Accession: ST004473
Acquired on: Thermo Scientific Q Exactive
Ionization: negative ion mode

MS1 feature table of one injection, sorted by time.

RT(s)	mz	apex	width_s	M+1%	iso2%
800	216.902	1.1e4	37	-	-
800	197.903	1.0e4	12	-	-
800	159.030	1.0e4	13	-	-
801	175.061	3.0e4	50	-	-
801	410.988	2.7e4	83	-	-
801	145.062	1.7e4	60	-	-
801	219.088	1.4e4	62	-	-
801	238.994	1.1e4	32	-	-
803	232.011	3.3e4	19	-	-
803	220.996	2.6e4	60	-	-
803	127.997	1.9e4	125	-	-
803	298.914	1.2e4	13	-	-
803	147.946	1.1e4	10	-	-
803	140.035	1.0e4	20	-	-
803	168.103	8.7e3	13	-	-
804	88.998	5.1e4	20	-	-
804	94.951	4.8e4	35	-	-
804	321.088	1.1e4	10	-	-
804	416.900	1.1e4	19	-	-
804	386.922	1.1e4	16	-	-
806	305.023	3.8e4	64	-	-
806	345.016	3.4e4	70	-	-
806	404.971	1.4e4	18	-	-
806	122.968	1.4e4	10	-	-
806	155.035	1.4e4	98	-	-
806	203.093	1.2e4	13	-	-
806	74.988	1.1e4	29	-	-
807	299.006	4.1e4	58	-	-
807	283.029	2.8e4	54	-	-
807	189.041	1.5e4	15	-	-
807	120.038	1.3e4	48	-	-
807	91.059	1.3e4	28	-	-
807	444.964	1.3e4	19	-	-
807	178.985	1.1e4	15	-	-
809	338.999	2.6e4	66	-	-
809	316.848	1.6e4	17	-	-
810	387.027	2.6e4	67	-	-
810	175.996	2.4e4	72	-	-
810	129.039	1.5e4	95	-	-
810	315.849	1.4e4	28	-	-
810	144.075	1.3e4	57	-	-
810	175.025	1.3e4	28	-	-
810	205.974	1.1e4	20	-	-
810	220.936	1.0e4	9	-	-
812	198.905	2.3e4	29	-	-
812	201.904	1.8e4	36	-	-
812	200.904	1.6e4	15	-	-
812	141.030	1.4e4	29	-	-
812	172.098	1.4e4	125	-	-
812	354.925	1.4e4	104	-	-
812	312.850	1.3e4	17	-	-
812	370.890	1.3e4	32	-	-
812	492.991	1.3e4	36	-	-
812	155.046	1.0e4	17	-	-
813	89.051	5.1e4	17	-	-
813	204.904	3.5e4	23	-	-
813	202.903	2.5e4	16	-	-
813	318.848	2.4e4	17	-	-
813	121.072	2.1e4	42	-	-
813	306.077	1.8e4	20	-	-
813	99.038	1.8e4	201	-	-
813	203.905	1.7e4	13	-	-
813	365.032	1.5e4	53	-	-
813	139.040	1.3e4	20	-	-
813	362.907	1.3e4	12	-	-
814	323.029	2.8e4	15	-	-
814	160.936	1.8e4	15	-	-
814	135.031	1.4e4	67	-	-
814	158.993	1.3e4	7	-	-
814	80.012	1.2e4	13	-	-
816	135.895	5.1e4	15	-	-
816	161.914	4.2e4	16	-	-
816	237.953	4.2e4	16	-	-
816	97.931	2.5e4	15	-	-
816	122.022	2.3e4	78	-	-
816	137.892	2.1e4	16	-	-
816	206.906	1.8e4	33	-	-
816	260.906	1.5e4	12	-	-
816	193.911	1.3e4	10	-	-
817	100.926	4.2e4	19	-	-
817	220.914	3.6e4	17	-	-
817	176.895	3.5e4	17	-	-
817	218.942	2.0e4	38	-	-
817	198.932	1.9e4	38	-	-
817	96.991	1.9e4	19	-	-
817	178.903	1.9e4	73	-	-
817	156.921	1.8e4	12	-	-
817	244.875	1.7e4	12	-	-
817	234.958	1.6e4	15	-	-
817	216.854	1.4e4	9	-	-
817	316.890	1.4e4	7	-	-
817	151.051	1.3e4	63	-	-
819	132.900	2.6e4	20	-	-
819	149.047	2.4e4	22	-	-
819	139.015	1.6e4	61	-	-
819	226.831	1.5e4	9	-	-
819	229.012	1.5e4	13	-	-
819	96.930	1.5e4	7	-	-
819	159.939	1.4e4	10	-	-
820	194.819	4.9e4	16	-	-
